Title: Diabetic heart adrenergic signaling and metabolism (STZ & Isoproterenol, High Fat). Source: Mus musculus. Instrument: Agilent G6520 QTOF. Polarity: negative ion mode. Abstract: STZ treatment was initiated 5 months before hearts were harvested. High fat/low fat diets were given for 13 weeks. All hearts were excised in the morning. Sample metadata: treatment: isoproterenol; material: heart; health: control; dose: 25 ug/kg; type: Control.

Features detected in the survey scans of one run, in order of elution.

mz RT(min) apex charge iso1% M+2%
219.965 14.04 3.2e3 - - -
591.950 14.04 2.1e3 1 23 34
560.003 14.04 2.0e3 1 21 -
613.932 14.04 1.9e3 - - -
597.959 14.04 1.3e3 - - -
629.906 14.04 1.1e3 - - -
575.977 14.06 2.8e3 1 29 -
464.904 14.06 1.8e3 - - -
205.989 14.06 1.5e3 - - -
448.933 14.06 1.2e3 - - -
208.008 14.06 1.0e3 - - -
203.992 14.07 3.9e3 - - -
281.963 14.07 2.3e3 - - -
480.877 14.07 1.2e3 - - -
241.948 14.09 4.2e3 1 13 -
223.981 14.09 3.2e3 1 11 -
265.990 14.09 2.1e3 - - -
221.962 14.09 1.9e3 - - -
259.917 14.11 2.7e3 - - -
321.899 14.11 2.6e3 - - -
134.886 14.11 2.0e3 - - -
297.910 14.11 1.1e3 - - -
315.880 14.11 8.7e2 - - -
305.925 14.12 2.6e3 - - -
379.859 14.12 1.0e3 - - -
361.889 14.12 9.9e2 - - -
299.906 14.12 8.1e2 - - -
289.951 14.14 1.1e3 - - -
294.808 14.16 9.1e2 - - -
180.943 14.17 8.1e2 - - -
196.908 14.21 9.0e2 - - -
249.010 14.21 8.5e2 - - -
294.806 14.22 1.5e3 - - -
60.988 14.22 1.5e3 - - -
222.873 14.22 1.5e3 - - -
292.814 14.22 8.7e2 - - -
212.863 14.22 8.3e2 - - -
419.044 14.24 1.8e3 - - -
72.964 14.24 1.2e3 - - -
292.811 14.24 1.0e3 - - -
790.501 14.24 8.2e2 - - -
342.809 14.24 7.9e2 - - -
204.901 14.26 2.8e3 - - -
132.928 14.26 1.5e3 - - -
156.903 14.26 1.3e3 - - -
154.906 14.27 3.9e3 - - -
108.894 14.27 1.7e3 - - -
160.051 14.27 1.4e3 - - -
278.834 14.27 1.1e3 - - -
110.891 14.29 1.5e3 - - -
156.906 14.29 1.3e3 - - -
358.782 14.31 7.9e2 - - -
443.112 14.32 1.1e3 - - -
310.779 14.32 1.0e3 - - -
282.238 14.34 9.6e2 - - -
525.037 14.36 2.9e3 1 15 -
489.254 14.36 1.2e3 - - -
503.248 14.36 1.1e3 1 35 -
651.915 14.36 9.9e2 - - -
579.985 14.36 9.8e2 - - -
720.025 14.36 9.5e2 1 42 -
487.078 14.37 4.1e3 1 21 -
523.054 14.37 1.8e3 - - -
238.849 14.37 1.3e3 - - -
509.060 14.37 1.1e3 - - -
249.016 14.37 9.4e2 - - -
755.996 14.37 9.3e2 - - -
563.013 14.37 8.3e2 - - -
156.980 14.37 8.1e2 - - -
635.942 14.37 8.0e2 - - -
737.991 14.39 2.0e3 1 33 22
722.013 14.39 1.6e3 1 39 -
515.261 14.39 1.1e3 - - -
563.007 14.39 1.0e3 - - -
274.036 14.39 1.0e3 - - -
437.057 14.39 9.5e2 - - -
540.231 14.39 9.4e2 - - -
501.239 14.39 9.3e2 - - -
472.227 14.39 8.4e2 - - -
325.015 14.39 8.3e2 - - -
736.005 14.41 2.0e3 1 29 -
247.028 14.41 1.3e3 - - -
470.235 14.41 1.1e3 - - -
662.074 14.42 3.9e3 1 29 8
562.011 14.42 3.1e3 - - -
444.217 14.42 9.4e2 - - -
238.847 14.46 1.1e3 - - -
282.235 14.47 9.1e2 - - -
140.928 14.47 8.3e2 - - -
345.071 14.49 8.9e2 - - -
358.786 14.49 8.6e2 - - -
276.838 14.52 1.6e3 - - -
253.036 14.55 9.6e2 - - -
441.112 14.59 2.1e3 - - -
156.900 14.62 1.0e3 - - -
260.868 14.62 1.0e3 - - -
443.108 14.62 8.7e2 - - -
176.034 14.65 8.3e2 - - -
140.931 14.65 7.9e2 - - -
222.874 14.67 1.3e3 - - -
